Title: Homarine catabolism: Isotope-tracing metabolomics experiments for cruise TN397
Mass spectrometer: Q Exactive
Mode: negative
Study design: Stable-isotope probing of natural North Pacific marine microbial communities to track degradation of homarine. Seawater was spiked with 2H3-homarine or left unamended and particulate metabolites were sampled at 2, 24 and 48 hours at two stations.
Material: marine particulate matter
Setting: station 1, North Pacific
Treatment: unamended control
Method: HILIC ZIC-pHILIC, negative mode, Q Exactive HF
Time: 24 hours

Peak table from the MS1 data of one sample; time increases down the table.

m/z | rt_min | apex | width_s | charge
310.9024 | 11.76 | 1.5e5 | 11 | -
288.9092 | 11.76 | 1.0e5 | 12 | -
441.1254 | 11.76 | 8.8e4 | 9 | -
212.9374 | 11.76 | 6.8e4 | 25 | -
61.0011 | 11.78 | 4.1e5 | 14 | -
147.0292 | 11.78 | 8.7e4 | 13 | -
61.0040 | 11.78 | 6.8e4 | 12 | -
194.9393 | 11.78 | 5.4e4 | 22 | -
174.9615 | 11.78 | 4.7e4 | 18 | -
214.0805 | 11.81 | 9.8e4 | 49 | -
61.0274 | 11.81 | 7.0e4 | 9 | -
211.9310 | 11.81 | 5.7e4 | 12 | -
151.0392 | 11.81 | 4.4e4 | 7 | -
113.0233 | 11.81 | 4.1e4 | 23 | -
214.0483 | 11.82 | 8.8e4 | 10 | -
152.9703 | 11.84 | 8.8e4 | 27 | -
127.0503 | 11.84 | 8.5e4 | 40 | -
143.0705 | 11.85 | 4.4e4 | 6 | -
346.0562 | 11.87 | 7.9e4 | 16 | -
191.0932 | 11.87 | 5.2e4 | 6 | -
137.0459 | 11.87 | 4.9e4 | 7 | -
150.9373 | 11.87 | 4.5e4 | 7 | -
165.0403 | 11.87 | 4.1e4 | 14 | -
99.9690 | 11.87 | 4.1e4 | 22 | -
167.0569 | 11.89 | 6.2e4 | 38 | -
61.0368 | 11.89 | 5.0e4 | 14 | -
94.0368 | 11.89 | 4.6e4 | 28 | -
200.0938 | 11.89 | 4.3e4 | 11 | -
188.0563 | 11.90 | 6.7e4 | 17 | -
201.0777 | 11.90 | 5.2e4 | 6 | -
156.0559 | 11.90 | 4.8e4 | 10 | -
151.0503 | 11.90 | 4.4e4 | 8 | -
95.0603 | 11.90 | 4.4e4 | 15 | -
151.0616 | 11.90 | 4.4e4 | 7 | -
133.9842 | 11.93 | 5.7e4 | 36 | -
117.9276 | 11.93 | 4.2e4 | 22 | -
101.0597 | 11.95 | 3.0e5 | 68 | -
116.0343 | 11.95 | 6.5e4 | 35 | -
169.0512 | 11.95 | 4.5e4 | 9 | -
99.0440 | 11.95 | 4.4e4 | 40 | -
61.1152 | 12.02 | 2.1e5 | 5 | -
132.9932 | 12.02 | 6.9e4 | 7 | -
168.0272 | 12.04 | 1.1e5 | 13 | -
82.9598 | 12.04 | 6.1e4 | 56 | -
61.0430 | 12.04 | 5.8e4 | 41 | -
186.0253 | 12.07 | 1.6e5 | 16 | -
79.0290 | 12.07 | 5.1e4 | 18 | -
115.0503 | 12.07 | 4.0e4 | 8 | -
128.0343 | 12.09 | 3.4e5 | 16 | -
135.9700 | 12.09 | 5.0e4 | 45 | -
94.9559 | 12.09 | 4.3e4 | 29 | -
61.0021 | 12.10 | 1.8e5 | 6 | -
202.0031 | 12.10 | 5.8e4 | 12 | -
228.0888 | 12.12 | 5.2e4 | 5 | -
122.0349 | 12.13 | 3.7e5 | 10 | -
76.9868 | 12.13 | 3.2e5 | 6 | -
147.0484 | 12.13 | 1.9e5 | 14 | -
104.0243 | 12.13 | 7.8e4 | 19 | -
80.0107 | 12.13 | 4.1e4 | 9 | -
66.0085 | 12.15 | 3.4e5 | 7 | -
194.9964 | 12.15 | 1.8e5 | 14 | -
61.0269 | 12.15 | 8.5e4 | 26 | -
107.0370 | 12.15 | 6.8e4 | 19 | -
179.0568 | 12.15 | 4.2e4 | 9 | -
377.0858 | 12.16 | 1.4e5 | 11 | -
225.0892 | 12.16 | 6.2e4 | 53 | -
94.0400 | 12.16 | 5.4e4 | 11 | -
151.0392 | 12.16 | 4.5e4 | 17 | -
193.0727 | 12.18 | 4.4e4 | 21 | -
137.0235 | 12.18 | 4.4e4 | 6 | -
181.0137 | 12.19 | 9.4e4 | 18 | -
237.1243 | 12.19 | 8.9e4 | 60 | -
61.0368 | 12.19 | 6.9e4 | 14 | -
143.0348 | 12.19 | 4.6e4 | 7 | -
117.0448 | 12.19 | 4.4e4 | 13 | -
363.0786 | 12.19 | 4.0e4 | 6 | -
78.9657 | 12.21 | 4.0e4 | 11 | -
151.0505 | 12.21 | 4.0e4 | 11 | -
191.0933 | 12.22 | 5.8e4 | 15 | -
317.0550 | 12.24 | 3.8e5 | 13 | 1
61.1151 | 12.24 | 2.2e5 | 7 | -
176.0824 | 12.29 | 4.3e4 | 10 | -
200.0938 | 12.30 | 6.8e4 | 15 | -
148.0620 | 12.30 | 4.7e4 | 29 | -
91.0389 | 12.32 | 5.7e4 | 81 | -
257.9393 | 12.32 | 4.6e4 | 14 | -
113.0233 | 12.32 | 4.4e4 | 44 | -
150.9373 | 12.33 | 4.1e4 | 18 | -
155.9461 | 12.33 | 4.1e4 | 19 | -
212.9376 | 12.33 | 4.0e4 | 13 | -
61.0277 | 12.38 | 6.0e4 | 6 | -
180.0773 | 12.38 | 4.5e4 | 7 | -
160.0619 | 12.39 | 7.8e4 | 7 | -
79.0290 | 12.39 | 7.1e4 | 9 | -
159.0300 | 12.39 | 5.3e4 | 44 | -
187.0620 | 12.41 | 1.7e5 | 6 | -
87.0076 | 12.41 | 1.6e5 | 132 | -
158.0464 | 12.41 | 1.1e5 | 24 | -
184.0623 | 12.41 | 1.0e5 | 7 | -
188.0573 | 12.41 | 8.4e4 | 5 | -
191.0933 | 12.41 | 7.9e4 | 7 | -
228.0889 | 12.41 | 7.0e4 | 7 | -
158.0715 | 12.41 | 6.9e4 | 19 | -
178.0616 | 12.41 | 6.4e4 | 16 | -
177.0412 | 12.41 | 5.7e4 | 6 | -
112.0142 | 12.41 | 5.6e4 | 37 | -
205.0727 | 12.41 | 5.4e4 | 10 | -
85.0396 | 12.41 | 5.2e4 | 11 | -
96.0444 | 12.41 | 5.1e4 | 14 | -
169.0512 | 12.41 | 4.8e4 | 13 | -
239.1056 | 12.41 | 4.4e4 | 28 | -
61.1152 | 12.42 | 2.2e5 | 19 | -
165.0405 | 12.44 | 5.0e4 | 20 | -
228.0697 | 12.44 | 4.2e4 | 17 | -
88.0393 | 12.46 | 8.2e4 | 17 | -
187.0244 | 12.46 | 5.0e4 | 6 | -
61.0359 | 12.50 | 9.5e4 | 38 | -
429.1250 | 12.53 | 1.3e5 | 8 | -
80.0106 | 12.53 | 5.2e4 | 24 | -
94.9558 | 12.53 | 4.3e4 | 6 | -
187.0732 | 12.55 | 4.4e4 | 10 | -
76.9902 | 12.56 | 2.3e5 | 108 | -
108.9364 | 12.56 | 4.5e4 | 15 | -
127.0502 | 12.58 | 7.6e4 | 15 | -
61.0042 | 12.63 | 6.3e4 | 10 | -
148.0617 | 12.66 | 6.3e4 | 7 | -
99.0077 | 12.67 | 5.7e4 | 42 | -
151.0392 | 12.70 | 5.4e4 | 12 | -
94.9631 | 12.70 | 4.5e4 | 6 | -
165.0186 | 12.72 | 9.9e4 | 15 | -
61.0270 | 12.72 | 8.5e4 | 19 | -
61.0039 | 12.73 | 5.3e4 | 6 | -
109.0508 | 12.73 | 5.0e4 | 17 | -
154.0614 | 12.75 | 6.1e4 | 17 | -
107.0491 | 12.75 | 5.0e4 | 27 | -
108.0192 | 12.77 | 3.9e5 | 15 | -
159.0668 | 12.77 | 3.7e5 | 20 | -
174.0666 | 12.77 | 1.0e5 | 80 | -
140.0456 | 12.77 | 1.0e5 | 19 | -
94.0399 | 12.77 | 7.0e4 | 17 | -
125.0710 | 12.77 | 6.1e4 | 6 | -
205.0728 | 12.77 | 6.1e4 | 17 | -
82.9598 | 12.77 | 6.0e4 | 18 | -
165.0406 | 12.77 | 5.2e4 | 18 | -
84.0443 | 12.77 | 5.0e4 | 14 | -
137.0539 | 12.77 | 4.8e4 | 8 | -
109.9409 | 12.77 | 4.8e4 | 31 | -
164.0651 | 12.77 | 4.8e4 | 9 | -
162.0301 | 12.77 | 4.4e4 | 6 | -
211.0734 | 12.77 | 4.3e4 | 12 | -
187.0731 | 12.77 | 4.2e4 | 15 | -
213.0889 | 12.78 | 8.9e4 | 10 | -
155.0355 | 12.78 | 7.0e4 | 13 | -
119.0353 | 12.78 | 6.7e4 | 12 | -
96.0192 | 12.78 | 6.4e4 | 5 | -
149.0541 | 12.78 | 6.1e4 | 19 | -
112.0505 | 12.78 | 5.3e4 | 7 | -
149.0348 | 12.78 | 5.1e4 | 7 | -
97.0032 | 12.78 | 5.1e4 | 17 | -
85.0031 | 12.78 | 4.3e4 | 19 | -
228.0697 | 12.81 | 5.1e4 | 16 | -
119.0604 | 12.83 | 1.3e5 | 20 | -
146.0544 | 12.83 | 7.0e4 | 27 | -
188.0936 | 12.83 | 5.7e4 | 7 | -
152.9703 | 12.83 | 4.7e4 | 10 | -
131.0434 | 12.83 | 4.0e4 | 6 | -
147.0289 | 12.86 | 3.2e5 | 10 | -
157.0114 | 12.86 | 5.8e4 | 37 | -
129.0183 | 12.86 | 5.3e4 | 28 | -
96.0443 | 12.87 | 5.6e4 | 16 | -
61.0359 | 12.89 | 9.8e4 | 7 | -
224.0941 | 12.89 | 4.6e4 | 8 | -
146.0715 | 12.90 | 2.1e5 | 19 | -
137.9396 | 12.90 | 1.5e5 | 70 | -
185.0826 | 12.90 | 1.1e5 | 9 | -
213.0892 | 12.90 | 8.1e4 | 6 | -
188.0572 | 12.90 | 7.9e4 | 22 | -
255.1000 | 12.90 | 5.7e4 | 8 | -
243.0998 | 12.90 | 4.7e4 | 5 | -
202.0730 | 12.92 | 1.4e5 | 19 | -
133.0397 | 12.92 | 1.3e5 | 24 | -
120.0192 | 12.92 | 1.0e5 | 19 | -
203.0933 | 12.92 | 9.7e4 | 15 | -
61.0268 | 12.92 | 9.2e4 | 22 | -
158.0352 | 12.92 | 7.4e4 | 14 | -
200.0573 | 12.92 | 6.4e4 | 20 | -
199.0733 | 12.92 | 6.1e4 | 22 | -
121.0590 | 12.92 | 5.1e4 | 23 | -
116.0787 | 12.92 | 4.3e4 | 20 | -
93.0190 | 12.93 | 4.5e4 | 25 | -
214.0809 | 12.95 | 1.0e5 | 40 | -
341.1092 | 12.98 | 1.8e5 | 11 | -
108.0384 | 13.01 | 1.1e5 | 6 | -
134.9809 | 13.01 | 1.0e5 | 53 | -
200.0937 | 13.01 | 9.9e4 | 24 | -
101.0345 | 13.01 | 8.9e4 | 24 | -
110.0236 | 13.01 | 7.9e4 | 8 | -
139.0616 | 13.01 | 5.3e4 | 6 | -
110.0368 | 13.01 | 5.2e4 | 8 | -
151.0617 | 13.03 | 9.4e4 | 19 | -
191.0569 | 13.03 | 9.3e4 | 19 | -
193.0726 | 13.03 | 8.4e4 | 19 | -
243.1000 | 13.03 | 6.4e4 | 6 | -
200.0574 | 13.03 | 6.2e4 | 85 | -
113.0234 | 13.03 | 5.1e4 | 13 | -
165.0408 | 13.03 | 5.0e4 | 19 | -
149.0347 | 13.03 | 4.5e4 | 6 | -
135.0667 | 13.05 | 1.2e5 | 49 | -
162.0778 | 13.05 | 1.1e5 | 19 | -
137.0459 | 13.05 | 1.0e5 | 17 | -
188.0936 | 13.05 | 7.3e4 | 19 | -
229.0841 | 13.05 | 5.1e4 | 24 | -
158.0544 | 13.05 | 5.0e4 | 19 | -
96.0556 | 13.06 | 2.5e5 | 81 | -
84.0192 | 13.06 | 2.2e5 | 60 | -
183.0670 | 13.06 | 1.5e5 | 8 | -
145.0133 | 13.06 | 1.2e5 | 12 | -
156.0559 | 13.06 | 1.1e5 | 19 | -
169.0512 | 13.06 | 1.0e5 | 8 | -
204.0886 | 13.06 | 9.4e4 | 51 | -
213.0885 | 13.06 | 9.0e4 | 8 | -
159.0301 | 13.06 | 7.9e4 | 7 | -
96.0444 | 13.06 | 7.7e4 | 4 | -
92.0130 | 13.06 | 7.6e4 | 11 | -
158.0716 | 13.06 | 7.4e4 | 93 | -
119.0353 | 13.06 | 7.3e4 | 72 | -
149.0541 | 13.06 | 6.9e4 | 6 | -
237.0891 | 13.06 | 6.9e4 | 27 | -
180.0772 | 13.06 | 6.2e4 | 20 | -
119.0478 | 13.06 | 5.9e4 | 7 | -
131.0434 | 13.06 | 5.4e4 | 18 | -
99.0553 | 13.06 | 5.3e4 | 16 | -
242.1046 | 13.06 | 5.2e4 | 8 | -
218.0681 | 13.06 | 5.0e4 | 8 | -
226.8902 | 13.06 | 4.0e4 | 8 | -
61.0361 | 13.08 | 1.0e5 | 14 | -
232.0840 | 13.08 | 5.7e4 | 10 | -
141.0296 | 13.08 | 5.0e4 | 32 | -
117.0198 | 13.09 | 1.3e5 | 16 | -
123.0666 | 13.09 | 5.9e4 | 20 | -
151.0697 | 13.09 | 4.4e4 | 6 | -
177.0403 | 13.14 | 6.5e4 | 20 | -
122.0237 | 13.14 | 5.5e4 | 13 | -
167.0568 | 13.14 | 5.4e4 | 54 | -
192.0773 | 13.14 | 5.1e4 | 6 | -
111.0189 | 13.15 | 2.5e5 | 14 | -
146.0714 | 13.15 | 2.1e5 | 12 | -
113.0346 | 13.15 | 1.9e5 | 59 | -
150.0300 | 13.15 | 1.3e5 | 22 | -
79.0290 | 13.15 | 1.2e5 | 11 | -
61.0032 | 13.15 | 1.1e5 | 10 | -
149.0541 | 13.15 | 7.2e4 | 8 | -
93.0276 | 13.15 | 7.2e4 | 59 | -
230.1046 | 13.15 | 7.1e4 | 25 | -
205.0727 | 13.15 | 7.1e4 | 38 | -
97.0032 | 13.15 | 7.0e4 | 52 | -
115.0139 | 13.15 | 6.8e4 | 22 | -
137.0710 | 13.15 | 5.9e4 | 14 | -
132.0295 | 13.15 | 4.6e4 | 11 | -
216.0888 | 13.17 | 1.4e5 | 18 | -
94.0035 | 13.17 | 1.3e5 | 22 | -
225.0891 | 13.17 | 9.7e4 | 64 | -
96.0192 | 13.17 | 6.2e4 | 59 | -
243.0998 | 13.17 | 5.6e4 | 15 | -
218.1045 | 13.17 | 5.6e4 | 10 | -
141.0660 | 13.17 | 5.4e4 | 31 | -
185.0462 | 13.17 | 4.8e4 | 15 | -
61.0431 | 13.17 | 4.7e4 | 10 | -
199.0620 | 13.17 | 4.5e4 | 21 | -
187.0813 | 13.17 | 4.5e4 | 7 | -
170.0465 | 13.17 | 4.3e4 | 20 | -
213.0891 | 13.19 | 8.8e4 | 14 | -
211.0735 | 13.19 | 6.9e4 | 15 | -
126.0299 | 13.19 | 6.6e4 | 36 | -
176.0572 | 13.19 | 6.3e4 | 14 | -
108.0322 | 13.19 | 5.9e4 | 34 | -
176.0459 | 13.19 | 5.4e4 | 32 | -
61.0271 | 13.20 | 1.0e5 | 27 | -
194.9054 | 13.20 | 5.7e4 | 21 | -
201.0890 | 13.20 | 4.7e4 | 7 | -
61.0175 | 13.22 | 3.7e5 | 6 | -
165.0775 | 13.22 | 1.3e5 | 21 | -
174.0779 | 13.22 | 1.2e5 | 17 | -
135.0191 | 13.22 | 6.5e4 | 45 | -
144.0558 | 13.23 | 2.6e5 | 35 | -
146.0715 | 13.23 | 2.1e5 | 60 | -
94.0287 | 13.23 | 1.8e5 | 102 | -
160.0621 | 13.23 | 1.3e5 | 9 | -
108.0386 | 13.23 | 1.2e5 | 34 | -
147.0555 | 13.23 | 6.7e4 | 13 | -
112.0505 | 13.23 | 6.3e4 | 22 | -
153.0297 | 13.23 | 5.3e4 | 16 | -
135.9441 | 13.25 | 3.7e5 | 121 | -
189.0777 | 13.25 | 2.5e5 | 65 | -
137.0347 | 13.25 | 2.1e5 | 84 | -
114.0186 | 13.25 | 2.1e5 | 19 | -
178.0615 | 13.25 | 1.0e5 | 28 | -
146.0544 | 13.25 | 9.5e4 | 91 | -
196.0624 | 13.25 | 9.2e4 | 18 | -
84.0443 | 13.25 | 7.2e4 | 88 | -
122.0713 | 13.25 | 6.9e4 | 111 | -
162.0301 | 13.25 | 6.2e4 | 28 | -
135.0384 | 13.25 | 6.0e4 | 47 | -
203.0570 | 13.25 | 4.8e4 | 11 | -
139.0617 | 13.25 | 4.1e4 | 7 | -
239.1054 | 13.26 | 5.5e4 | 40 | -
168.0408 | 13.26 | 5.2e4 | 22 | -
214.0805 | 13.28 | 9.5e4 | 12 | -
114.0550 | 13.28 | 4.8e4 | 17 | -
83.0433 | 13.29 | 4.4e4 | 16 | -
199.0733 | 13.31 | 6.0e4 | 33 | -
135.0554 | 13.32 | 1.5e5 | 95 | -
72.9919 | 13.32 | 1.1e5 | 71 | -
95.0603 | 13.32 | 9.2e4 | 20 | -
61.0368 | 13.32 | 6.0e4 | 6 | -
61.1152 | 13.34 | 2.3e5 | 16 | -
89.0232 | 13.34 | 2.0e5 | 134 | -
93.0002 | 13.34 | 7.2e4 | 98 | -
151.0698 | 13.34 | 5.3e4 | 22 | -
85.0032 | 13.34 | 5.2e4 | 35 | -
119.0479 | 13.34 | 5.1e4 | 11 | -
210.0783 | 13.36 | 1.2e5 | 25 | -
172.0510 | 13.36 | 7.4e4 | 10 | -
61.0267 | 13.36 | 7.2e4 | 5 | -
172.0703 | 13.36 | 6.2e4 | 33 | -
92.0130 | 13.36 | 4.7e4 | 14 | -
124.0588 | 13.36 | 4.7e4 | 10 | -
213.0891 | 13.37 | 1.0e5 | 9 | -
110.0237 | 13.37 | 9.7e4 | 51 | -
176.0571 | 13.37 | 6.2e4 | 17 | -
228.0698 | 13.37 | 6.1e4 | 11 | -
98.9730 | 13.37 | 5.6e4 | 18 | -
127.0138 | 13.37 | 5.4e4 | 7 | -
175.0242 | 13.39 | 3.1e5 | 11 | -
149.0348 | 13.39 | 5.6e4 | 9 | -
61.0431 | 13.39 | 5.3e4 | 13 | -
117.0030 | 13.39 | 5.1e4 | 6 | -
103.0291 | 13.39 | 4.0e4 | 6 | -
140.0456 | 13.40 | 1.8e5 | 34 | -
158.0464 | 13.40 | 1.0e5 | 47 | -
85.0395 | 13.40 | 8.4e4 | 50 | -
66.0166 | 13.40 | 6.8e4 | 26 | -
132.0294 | 13.40 | 6.2e4 | 8 | -
164.0651 | 13.40 | 5.7e4 | 24 | -
155.0453 | 13.40 | 5.6e4 | 6 | -
93.0194 | 13.40 | 5.6e4 | 22 | -
83.0320 | 13.40 | 5.2e4 | 6 | -
126.0663 | 13.40 | 4.7e4 | 12 | -
109.0032 | 13.40 | 4.1e4 | 16 | -
123.0302 | 13.42 | 5.6e4 | 31 | -
108.0444 | 13.42 | 5.3e4 | 39 | -
112.0506 | 13.42 | 4.7e4 | 18 | -
187.0814 | 13.42 | 4.6e4 | 17 | -
113.0234 | 13.43 | 4.4e4 | 12 | -
150.9585 | 13.43 | 4.2e4 | 12 | -
165.0186 | 13.45 | 2.7e5 | 12 | -
61.0042 | 13.45 | 6.7e4 | 13 | -
61.0359 | 13.46 | 1.0e5 | 24 | -
132.0387 | 13.46 | 5.1e4 | 13 | -
61.0012 | 13.49 | 3.2e5 | 7 | -
228.0697 | 13.49 | 5.3e4 | 5 | -
99.0553 | 13.49 | 4.7e4 | 11 | -
198.0781 | 13.51 | 2.0e5 | 48 | -
107.0369 | 13.51 | 1.2e5 | 8 | -
155.0355 | 13.51 | 8.1e4 | 49 | -
158.0352 | 13.51 | 6.2e4 | 32 | -
123.0666 | 13.51 | 5.4e4 | 13 | -
103.0290 | 13.51 | 5.2e4 | 8 | -
230.1047 | 13.51 | 5.1e4 | 18 | -
229.0843 | 13.51 | 4.6e4 | 17 | -
146.0462 | 13.51 | 4.3e4 | 7 | -
182.0467 | 13.51 | 4.2e4 | 5 | -
103.0026 | 13.52 | 3.3e5 | 10 | -
61.0270 | 13.52 | 9.8e4 | 22 | -
115.0026 | 13.52 | 8.9e4 | 18 | -
214.0807 | 13.52 | 8.2e4 | 16 | -
118.0037 | 13.52 | 7.5e4 | 11 | -
96.9838 | 13.52 | 5.2e4 | 6 | -
154.9466 | 13.54 | 4.7e4 | 26 | -
116.0787 | 13.54 | 4.5e4 | 10 | -
91.0389 | 13.57 | 6.2e4 | 132 | -
164.0652 | 13.57 | 5.2e4 | 6 | -
227.0577 | 13.59 | 5.4e4 | 5 | -
103.0390 | 13.59 | 4.6e4 | 22 | -
93.0447 | 13.60 | 8.8e4 | 49 | -
211.0735 | 13.60 | 6.7e4 | 27 | -
68.0243 | 13.60 | 6.3e4 | 13 | -
140.9647 | 13.62 | 1.4e5 | 111 | -
215.0739 | 13.62 | 1.1e5 | 53 | -
213.0885 | 13.63 | 5.9e4 | 6 | -
115.0502 | 13.63 | 5.7e4 | 95 | -
162.0301 | 13.63 | 5.2e4 | 29 | -
100.0029 | 13.65 | 8.3e4 | 65 | -
119.0479 | 13.66 | 6.4e4 | 10 | -
100.9982 | 13.66 | 4.8e4 | 8 | -
182.0565 | 13.66 | 4.8e4 | 8 | -
127.0139 | 13.66 | 4.3e4 | 26 | -
210.0592 | 13.68 | 9.9e4 | 33 | -
191.9751 | 13.68 | 6.0e4 | 91 | -
188.9539 | 13.68 | 5.1e4 | 31 | -
